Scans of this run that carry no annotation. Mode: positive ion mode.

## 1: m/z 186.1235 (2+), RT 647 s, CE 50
274.1874   1009
228.4057   225
175.1189   1391
158.0923   305
142.0975   292
116.0704   442
72.0807   1871
71.0684   210
70.0650   9999
60.0555   527

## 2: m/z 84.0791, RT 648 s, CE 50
84.0806   9999
74.7668   208
61.5411   231
56.0493   2939
52.8469   196
44.7219   228
44.1585   220
42.6262   211

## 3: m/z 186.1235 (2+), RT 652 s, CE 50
274.1874   1163
228.4270   328
175.1188   1301
158.0926   306
142.0973   253
116.0705   532
72.0806   1937
70.0650   9999
60.0555   543
55.0541   218

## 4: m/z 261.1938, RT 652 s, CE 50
244.1725   353
148.1163   209
147.1124   295
130.1058   355
129.1017   342
86.0962   271
85.0839   5878
84.0806   9999
56.0494   408

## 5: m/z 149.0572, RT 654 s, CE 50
131.0534   1231
103.0584   1793
102.0552   392
85.0475   9999
84.0443   2895
57.0527   751
56.0493   478
42.0418   272

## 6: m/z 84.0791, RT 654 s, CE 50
84.0805   592
56.0494   9999
41.0385   2748

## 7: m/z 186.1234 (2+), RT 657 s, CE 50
294.3524   752
228.4341   2602
228.4020   3198
175.1183   1367
138.6997   723
119.4122   808
95.3273   949
72.0806   2052
70.0650   9999
60.4797   812

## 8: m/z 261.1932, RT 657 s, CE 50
244.1737   513
148.1163   298
147.1128   283
131.0895   250
130.1057   303
129.1019   373
86.0962   340
85.0839   5956
84.0807   9999
56.0494   407

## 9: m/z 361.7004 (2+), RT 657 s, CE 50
228.4155   6205
187.1448   3078
147.1124   2986
141.1020   2456
130.0865   2446
129.1026   4819
127.0867   1543
95.3301   1629
86.0962   3022
84.0808   9999

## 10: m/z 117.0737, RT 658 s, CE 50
117.0740   2035
90.8549   350
75.5609   296
71.0683   9999
70.0650   2741
50.2896   301

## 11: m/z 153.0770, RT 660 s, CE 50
88.0576   9999
79.0456   879
56.2861   923
51.0093   824

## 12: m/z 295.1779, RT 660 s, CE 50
278.1568   279
130.1057   217
129.1020   375
121.0837   208
120.0807   311
85.0839   4397
84.0806   9999
56.0494   425

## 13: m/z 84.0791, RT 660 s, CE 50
84.0806   2930
56.0494   9999
41.0385   2712

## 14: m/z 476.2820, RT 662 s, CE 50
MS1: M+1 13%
476.2855   5400
336.0241   2812
175.1184   4174
173.1289   6410
155.0202   2842
86.0964   9999
70.0651   7753

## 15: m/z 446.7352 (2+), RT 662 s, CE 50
554.3053   5410
244.1658   9149
228.4351   7309
228.4029   9999
171.0770   3886
147.1133   5722
143.0818   4174
141.1024   4743
130.0863   4733
129.1026   4953

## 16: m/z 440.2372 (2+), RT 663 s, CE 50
725.3970   1597
612.3118   2522
555.2900   1350
228.4172   9999
201.4912   1129
156.0766   1918
155.0814   3037
143.0814   1576
127.0863   5161
110.0713   2253

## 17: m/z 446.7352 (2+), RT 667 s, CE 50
625.3403   5400
554.3028   5205
244.1655   9999
228.4342   7270
228.4019   8734
147.1126   4641
143.0810   5698
141.1024   4350
129.1022   6454
127.0865   6718

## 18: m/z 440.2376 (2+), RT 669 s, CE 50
231.0992   1013
228.4176   9999
198.5711   982
171.3629   969
156.0766   2668
155.0815   1000
134.0267   1129
127.0871   2739
117.9651   954
110.0714   3266

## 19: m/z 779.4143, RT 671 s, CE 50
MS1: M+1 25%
779.4166   9999
349.3956   1600
255.1454   1872
169.0981   1616
155.0817   2452
141.1024   1528
127.0870   2842

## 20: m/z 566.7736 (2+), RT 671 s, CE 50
618.2724   809
228.4173   9999

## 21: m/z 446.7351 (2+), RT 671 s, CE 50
625.3425   7787
554.3015   7797
244.1658   9999
228.4138   5966
155.0815   4050
147.1127   5678
143.0816   4531
141.1022   4541
129.1027   5707
127.0870   4914

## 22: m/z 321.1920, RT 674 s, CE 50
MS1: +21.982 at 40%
202.7607   1438
110.0715   6406
84.0805   9965
70.0650   9999

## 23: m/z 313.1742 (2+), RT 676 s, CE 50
400.2312   2102
255.1462   724
228.4305   776
228.4016   737
175.1190   550
155.0822   425
127.0871   1205
110.0714   441
86.0965   441
70.0650   9999

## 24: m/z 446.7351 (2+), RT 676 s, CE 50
779.4177   1158
625.3349   1220
554.3038   2439
255.1463   1394
228.4401   1616
228.4099   9999
212.1447   1100
155.0810   1520
143.0805   1164
127.0865   2488

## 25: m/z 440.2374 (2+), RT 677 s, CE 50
725.3976   6083
627.9998   2729
320.4450   2571
228.4322   3484
228.4066   4724
206.7826   2900
171.0770   5058
151.6533   2531
127.0866   9999
117.3484   2461

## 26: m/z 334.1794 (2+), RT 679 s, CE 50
554.3069   1300
497.2831   931
400.2311   1346
249.1464   850
228.4331   1500
228.4015   1722
143.0813   1933
127.0866   1438
86.0599   9999
72.0806   765

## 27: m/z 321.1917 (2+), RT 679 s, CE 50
516.6551   732
263.1396   1499
251.1494   1020
228.4108   7333
120.0806   822
110.0710   6860
86.4327   850
84.0807   9999
76.8822   825
70.0650   9569

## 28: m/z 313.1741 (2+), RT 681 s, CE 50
598.3615   884
554.8230   1019
400.2301   1328
228.4300   2173
228.4014   1678
127.0869   928
110.0710   1017
88.8472   887
86.0961   1080
70.0650   9999

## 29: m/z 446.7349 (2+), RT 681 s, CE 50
625.3353   2175
554.3002   1794
497.2931   835
228.4268   9999
228.3954   2109
155.0818   1172
143.0810   995
141.1018   1188
127.0869   1514
114.8267   742

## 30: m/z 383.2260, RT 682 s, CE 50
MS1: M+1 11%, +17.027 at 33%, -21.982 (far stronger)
383.2291   7621
376.7787   4428
270.1432   9999
239.8997   4597
226.1168   5419
151.0836   6703
125.8492   5273
110.0714   6855
70.0651   5312
70.0162   4304

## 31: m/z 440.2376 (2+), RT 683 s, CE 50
725.3940   4314
663.7368   1523
247.1886   1570
228.4315   9999
228.3991   6279
171.0777   2223
155.0820   3042
127.0860   7548
124.7678   1687
116.5062   1588

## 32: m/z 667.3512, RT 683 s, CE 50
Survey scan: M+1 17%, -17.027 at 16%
667.3498   9999
498.9690   2291
171.0765   3230
143.0813   2496
95.0210   2553
86.0603   4052

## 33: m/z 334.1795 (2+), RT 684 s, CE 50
554.3062   2101
463.4162   1538
389.8850   1472
249.1451   1981
228.4323   7514
228.4004   5122
156.7317   1398
90.0196   1396
86.0599   9999
72.0808   2571

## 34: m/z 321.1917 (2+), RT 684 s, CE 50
362.5350   1147
306.0054   908
296.5115   1027
228.4302   6108
228.3987   2700
223.6987   954
110.0714   5400
84.0806   9999
70.0651   9384

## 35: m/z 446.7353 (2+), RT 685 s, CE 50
554.3060   1277
228.4173   9999
129.1020   1053
108.9781   1101

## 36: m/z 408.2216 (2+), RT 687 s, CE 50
606.6499   2464
376.4109   2185
291.3902   2546
228.4346   7851
228.4020   9999
208.0063   2115
95.2199   2098
93.0865   2256
86.0600   6323

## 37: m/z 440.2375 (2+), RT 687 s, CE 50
725.3905   3027
482.7840   1878
228.4166   9999
153.1619   1421
139.5421   1410
136.0755   8236
127.0868   5292
110.0714   1864
102.0552   1886
94.6887   1456

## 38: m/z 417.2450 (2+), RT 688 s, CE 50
417.2456   5454
287.1339   4397
258.1569   2800
228.4350   6362
228.4032   9999
175.1200   5151
158.0935   3257
157.1084   2954
112.0870   5893
94.6279   2868

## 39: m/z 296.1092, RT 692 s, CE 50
129.1026   429
84.0806   9999
62.8381   284

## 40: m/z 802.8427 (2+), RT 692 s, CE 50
641.7623   881
351.3264   848
228.4369   5517
228.4045   9999

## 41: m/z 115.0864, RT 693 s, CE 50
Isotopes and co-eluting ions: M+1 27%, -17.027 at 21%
115.0868   954
96.9413   274
92.7004   301
70.0650   9999
69.6854   300
53.7606   270
46.6239   282
44.5688   272

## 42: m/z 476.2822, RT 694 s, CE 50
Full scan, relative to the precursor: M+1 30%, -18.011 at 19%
476.2867   5571
173.1290   5790
114.8888   2881
86.0964   9999
75.9556   3335
74.8898   2878
70.0651   7177
67.9482   2949
62.9880   2920

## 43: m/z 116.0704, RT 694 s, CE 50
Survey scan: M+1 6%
116.0704   2060
70.0650   9999

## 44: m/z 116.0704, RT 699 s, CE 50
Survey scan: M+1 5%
116.0705   1854
70.0650   9999

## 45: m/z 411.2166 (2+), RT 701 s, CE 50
667.3477   5532
321.0253   1947
228.4344   7651
228.4020   9189
127.0865   9999
118.9440   1913
112.5520   1869

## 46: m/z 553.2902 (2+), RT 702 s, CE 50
856.6232   5468
852.0990   5966
821.4283   9784
766.5473   4526
667.3555   8290
421.6214   4416
228.4182   9999
129.1026   9394
127.0858   5034
124.6721   5986

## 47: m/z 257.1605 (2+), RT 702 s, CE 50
288.2036   2697
228.4097   2820
139.0869   2610
129.1025   2070
112.0869   1848
98.0963   9999
98.0602   2812
86.0964   2369
84.0807   8271
70.0650   9906

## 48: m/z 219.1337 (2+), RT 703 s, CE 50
228.4176   9999
132.1018   1586
113.9714   1133
94.8038   1141
86.0964   5961
84.0453   1232
74.0599   7465
72.0808   1251
60.0444   4753
56.0494   1953

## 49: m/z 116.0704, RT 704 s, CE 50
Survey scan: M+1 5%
116.0705   1972
70.0650   9999

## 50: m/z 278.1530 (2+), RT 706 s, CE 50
261.1270   236
228.4370   357
228.4046   735
147.1132   242
130.0864   212
129.1019   631
101.1073   217
84.0807   9999
70.0651   353

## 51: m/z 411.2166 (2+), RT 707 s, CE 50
669.4837   1111
667.3508   8998
571.7989   1251
228.4270   2934
218.8087   1081
171.0765   2472
155.0817   2356
143.0823   1418
127.0863   9999
86.0604   1494

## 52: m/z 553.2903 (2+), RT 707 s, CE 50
821.4309   2059
511.3828   1924
366.0989   1883
344.0468   1846
228.4298   9999
228.3990   5292
210.3293   1726
129.1021   3462
127.0862   1759

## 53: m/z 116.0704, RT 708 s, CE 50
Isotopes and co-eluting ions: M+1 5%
116.0704   1966
70.0650   9999

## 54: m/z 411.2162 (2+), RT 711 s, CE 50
668.3506   1493
667.3498   6860
554.3063   975
228.4177   3796
171.0768   1662
170.0420   843
155.0817   2656
143.0813   903
127.0866   9999
86.0600   2817

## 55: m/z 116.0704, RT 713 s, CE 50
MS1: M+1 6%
116.0705   1799
70.0650   9999

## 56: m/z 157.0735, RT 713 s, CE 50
111.0750   9999
110.0711   2544
96.0637   823
95.0605   271
94.0480   831
93.0445   321
84.0635   1189
83.0609   619
83.0558   244

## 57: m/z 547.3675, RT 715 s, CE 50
391.2782   6010
327.2954   5092
108.0143   6762
70.0651   9999

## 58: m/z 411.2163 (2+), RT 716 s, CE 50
668.3526   1038
667.3503   6752
554.3054   1200
411.2216   1282
228.4313   2325
228.3994   1379
171.0771   1548
155.0817   1861
127.0864   9999
86.0601   2263

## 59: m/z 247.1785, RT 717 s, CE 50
230.1580   526
148.1161   285
147.1124   213
130.1058   374
129.1022   381
85.0839   6996
84.0806   9999
72.0805   298
56.0494   352

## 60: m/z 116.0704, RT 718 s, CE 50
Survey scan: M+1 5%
116.0705   1982
70.0650   9999

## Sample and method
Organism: Escherichia coli
MS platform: Thermo Orbitrap Exploris 240
Material: culture supernatant
Strain: clinical isolate
Treatment: untreated growth control
Time: 2 h
Sample: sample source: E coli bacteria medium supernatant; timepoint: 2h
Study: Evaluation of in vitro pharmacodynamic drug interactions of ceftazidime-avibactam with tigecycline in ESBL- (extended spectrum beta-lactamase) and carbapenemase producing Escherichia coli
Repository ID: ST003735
